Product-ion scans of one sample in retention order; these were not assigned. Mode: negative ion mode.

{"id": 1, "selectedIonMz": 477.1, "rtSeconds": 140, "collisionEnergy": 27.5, "ions": [[377.1, 100], [378.2, 9]]}

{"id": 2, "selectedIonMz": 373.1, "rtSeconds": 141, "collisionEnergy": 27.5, "ions": [[121.0, 1], [149.0, 100], [205.1, 1], [206.1, 4], [223.0, 63], [311.2, 3], [328.2, 1], [354.0, 1], [355.1, 15], [356.1, 28]]}

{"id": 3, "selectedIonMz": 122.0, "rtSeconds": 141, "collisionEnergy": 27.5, "ions": [[77.1, 1], [78.0, 9], [121.9, 100]]}

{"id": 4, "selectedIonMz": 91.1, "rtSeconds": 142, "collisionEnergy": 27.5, "ions": [[59.0, 4], [70.9, 9], [88.9, 5], [90.9, 100]]}

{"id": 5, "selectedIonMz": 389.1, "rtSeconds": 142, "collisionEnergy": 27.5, "ions": [[233.0, 29], [245.1, 5], [263.0, 26], [265.2, 9], [277.1, 18], [289.1, 14], [307.1, 84], [308.3, 19], [309.1, 100], [310.2, 16]]}

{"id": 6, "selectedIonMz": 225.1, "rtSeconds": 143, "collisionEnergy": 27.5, "ions": [[81.0, 14], [82.9, 100], [84.1, 3], [125.0, 7], [143.0, 20], [181.2, 5], [192.2, 4], [207.1, 47], [208.1, 8], [209.1, 4]]}

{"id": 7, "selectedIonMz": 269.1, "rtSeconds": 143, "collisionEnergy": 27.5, "ions": [[112.9, 5], [131.0, 40], [181.1, 5], [194.0, 15], [207.2, 7], [225.1, 40], [226.2, 3], [241.1, 10], [251.0, 100], [252.1, 7]]}

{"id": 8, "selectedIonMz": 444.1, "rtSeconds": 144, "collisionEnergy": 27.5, "ions": [[190.0, 5], [192.0, 22], [207.0, 13], [282.3, 9], [283.1, 41], [383.1, 26], [400.0, 100], [401.1, 9], [427.0, 56], [428.1, 5]]}

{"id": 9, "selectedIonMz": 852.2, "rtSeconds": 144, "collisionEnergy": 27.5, "ions": [[254.0, 5], [272.1, 26], [499.2, 100], [500.3, 21], [579.2, 18], [832.9, 6], [833.5, 4], [834.1, 14], [835.1, 4], [842.2, 12]]}

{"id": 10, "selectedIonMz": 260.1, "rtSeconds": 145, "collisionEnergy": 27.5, "ions": [[84.0, 2], [130.9, 100], [132.1, 2], [218.1, 1]]}

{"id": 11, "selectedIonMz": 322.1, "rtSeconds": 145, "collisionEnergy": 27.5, "ions": [[160.0, 100], [161.0, 8], [277.0, 1], [278.1, 2], [279.1, 1]]}

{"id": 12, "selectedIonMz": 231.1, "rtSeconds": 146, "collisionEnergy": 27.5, "ions": [[73.9, 77], [156.0, 100], [157.0, 6], [187.0, 6], [188.2, 6], [189.1, 1], [213.2, 1]]}

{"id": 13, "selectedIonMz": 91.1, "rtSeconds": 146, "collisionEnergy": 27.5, "ions": [[59.0, 8], [70.9, 10], [89.0, 4], [90.9, 100]]}

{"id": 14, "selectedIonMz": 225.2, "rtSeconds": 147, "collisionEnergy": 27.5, "ions": [[81.0, 15], [83.0, 100], [84.0, 5], [125.0, 7], [143.0, 22], [192.0, 62], [193.0, 10], [207.1, 52], [208.0, 6], [209.1, 5]]}

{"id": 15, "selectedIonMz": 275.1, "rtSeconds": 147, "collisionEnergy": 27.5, "ions": [[109.0, 12], [127.0, 100], [127.9, 7], [147.0, 19], [214.1, 2], [229.1, 1], [230.1, 11], [231.0, 19], [232.2, 3], [257.0, 2]]}

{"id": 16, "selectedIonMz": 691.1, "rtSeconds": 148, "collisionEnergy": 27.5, "ions": [[497.2, 9], [498.4, 8], [499.2, 77], [500.2, 20], [646.8, 45], [654.1, 19], [655.1, 9], [668.8, 100], [669.5, 88], [676.0, 39]]}

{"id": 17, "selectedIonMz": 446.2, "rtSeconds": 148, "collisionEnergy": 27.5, "ions": [[334.1, 6], [335.2, 1], [355.1, 1], [364.2, 12], [366.1, 100], [367.2, 18], [427.1, 1]]}

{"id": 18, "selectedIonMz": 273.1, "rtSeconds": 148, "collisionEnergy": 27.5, "ions": [[229.1, 100], [230.1, 1], [255.1, 1]]}

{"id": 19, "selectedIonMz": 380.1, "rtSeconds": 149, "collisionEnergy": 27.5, "ions": [[363.1, 100], [364.1, 6]]}

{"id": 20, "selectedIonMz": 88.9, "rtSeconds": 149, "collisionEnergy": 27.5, "ions": [[88.0, 5], [88.9, 100]]}

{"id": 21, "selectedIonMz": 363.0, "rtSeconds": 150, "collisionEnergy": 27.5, "ions": [[265.0, 53], [266.1, 7], [301.0, 1], [319.0, 100], [320.1, 20]]}

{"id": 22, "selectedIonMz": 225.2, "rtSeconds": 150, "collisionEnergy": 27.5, "ions": [[80.9, 16], [82.9, 100], [84.0, 4], [125.0, 9], [143.1, 23], [181.0, 4], [182.1, 4], [207.1, 57], [208.2, 8], [209.1, 7]]}

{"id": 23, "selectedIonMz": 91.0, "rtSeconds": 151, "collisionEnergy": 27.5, "ions": [[58.9, 6], [70.9, 11], [89.0, 5], [90.9, 100]]}

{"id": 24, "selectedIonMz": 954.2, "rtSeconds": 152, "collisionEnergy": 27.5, "ions": [[709.7, 4], [718.7, 9], [839.9, 5], [842.3, 5], [888.3, 7], [896.8, 30], [928.2, 10], [936.3, 98], [937.1, 100], [938.1, 5]]}

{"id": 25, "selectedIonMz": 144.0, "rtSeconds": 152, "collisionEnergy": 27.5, "ions": [[98.9, 1], [125.1, 2], [144.0, 100]]}

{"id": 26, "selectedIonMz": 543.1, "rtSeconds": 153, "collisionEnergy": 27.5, "ions": [[337.6, 10], [338.2, 25], [355.1, 43], [356.1, 10], [397.1, 42], [414.1, 100], [415.1, 12], [484.1, 28], [525.0, 65], [526.2, 23]]}

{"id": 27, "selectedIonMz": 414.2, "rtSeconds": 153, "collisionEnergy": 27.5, "ions": [[189.9, 16], [251.0, 35], [341.1, 54], [353.1, 34], [354.2, 14], [355.1, 28], [370.2, 20], [396.3, 45], [397.1, 100], [398.1, 21]]}

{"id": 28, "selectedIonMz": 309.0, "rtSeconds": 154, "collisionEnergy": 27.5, "ions": [[265.0, 100]]}

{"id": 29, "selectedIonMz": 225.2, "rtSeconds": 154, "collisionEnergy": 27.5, "ions": [[81.0, 15], [82.9, 100], [84.0, 3], [125.0, 6], [143.0, 22], [144.0, 2], [180.8, 3], [207.1, 49], [208.2, 7], [209.1, 7]]}

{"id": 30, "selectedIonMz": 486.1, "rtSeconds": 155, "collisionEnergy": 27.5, "ions": [[190.0, 6], [192.0, 54], [249.1, 11], [251.1, 7], [293.1, 3], [295.2, 100], [376.1, 17], [442.2, 6], [468.2, 9], [469.1, 3]]}

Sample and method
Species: Rattus norvegicus
Mass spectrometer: Thermo Q Exactive Orbitrap
Method: negative mode, reversed phase C18-PFP
Material: brain tissue
Sample: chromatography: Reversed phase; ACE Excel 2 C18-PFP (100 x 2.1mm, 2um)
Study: Cocaine administration and withdrawal
